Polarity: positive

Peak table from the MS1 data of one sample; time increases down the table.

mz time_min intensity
111.022 0.06 4.1e0
182.958 0.08 7.1e0
112.973 0.09 6.1e0
102.014 0.09 6.1e0
112.962 0.10 8.1e0
131.940 0.10 4.1e0
241.892 0.11 7.1e0
186.960 0.12 1.6e1
143.961 0.14 1.8e1
135.950 0.14 1.2e1
100.935 0.14 5.5e0
102.091 0.15 1.8e1
221.058 0.15 4.2e0
113.965 0.16 4.5e1
185.989 0.17 1.3e1
141.000 0.18 5.0e0
155.003 0.19 2.9e1
149.951 0.21 7.1e0
101.965 0.23 4.1e0
156.975 0.25 6.7e0
118.944 0.25 1.1e1
145.950 0.27 1.3e1
149.954 0.27 4.1e0
128.953 0.28 2.3e1
140.966 0.30 7.1e0
184.986 0.31 5.1e0
281.049 0.32 5.3e0
130.973 0.33 2.5e1
262.869 0.34 5.1e0
102.093 0.36 1.6e1
258.890 0.36 1.0e1
106.991 0.38 4.1e0
118.946 0.40 1.3e1
179.072 0.40 5.1e0
185.987 0.41 1.4e1
139.960 0.41 9.6e0
297.091 0.44 8.1e0
186.961 0.47 1.9e1
102.096 0.47 1.4e1
130.968 0.48 2.4e1
